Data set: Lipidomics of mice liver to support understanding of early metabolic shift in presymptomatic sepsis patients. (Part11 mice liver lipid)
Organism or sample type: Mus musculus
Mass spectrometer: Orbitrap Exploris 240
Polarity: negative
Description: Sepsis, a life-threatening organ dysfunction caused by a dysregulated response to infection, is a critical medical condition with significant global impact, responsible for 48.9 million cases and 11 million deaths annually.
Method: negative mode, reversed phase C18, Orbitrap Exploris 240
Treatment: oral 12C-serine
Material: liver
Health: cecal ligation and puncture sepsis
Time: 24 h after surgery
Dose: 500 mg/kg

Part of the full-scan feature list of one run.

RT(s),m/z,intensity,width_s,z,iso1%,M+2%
80,252.997,1.5e5,65,-,-,-
80,592.293,1.4e5,3,1,36,-
80,676.305,1.3e5,4,1,24,-
80,306.937,1.2e5,41,-,-,-
80,563.069,1.1e5,3,1,46,-
80,806.262,1.1e5,3,-,-,-
80,800.246,1.1e5,3,-,-,-
80,868.233,9.5e4,3,-,-,-
80,656.299,8.8e4,3,-,-,-
80,532.020,8.1e4,5,1,40,-
80,428.027,7.6e4,3,-,-,-
80,598.289,7.0e4,3,-,-,-
80,654.311,6.6e4,3,-,-,-
80,557.321,6.4e4,3,-,-,-
80,532.299,6.0e4,3,-,-,-
81,212.911,8.3e4,10,-,-,-
81,511.962,7.5e4,6,-,-,-
81,203.978,6.2e4,9,-,-,-
82,581.958,9.2e4,3,-,-,-
82,502.138,7.5e4,61,-,-,-
82,342.051,6.1e4,38,-,-,-
83,493.133,1.3e5,3,-,-,-
84,666.189,1.5e5,4,-,-,-
84,588.253,1.2e5,4,-,-,-
84,550.246,1.2e5,3,-,-,-
84,641.377,9.7e4,4,-,-,-
84,257.955,6.4e4,35,-,-,-
84,203.087,3.2e5,3,-,-,-
84,549.090,2.9e5,3,1,30,98
84,650.223,2.8e5,3,-,-,-
84,976.151,2.6e5,2,1,97,57
84,568.248,2.4e5,3,-,-,-
84,593.097,2.1e5,3,1,39,-
84,590.063,1.6e5,4,1,45,-
84,656.020,1.4e5,3,-,-,-
84,620.095,1.3e5,3,-,-,-
84,201.071,1.3e5,4,-,-,-
84,718.209,1.2e5,3,-,-,-
84,572.384,1.1e5,3,-,-,-
84,241.057,1.1e5,3,-,-,-
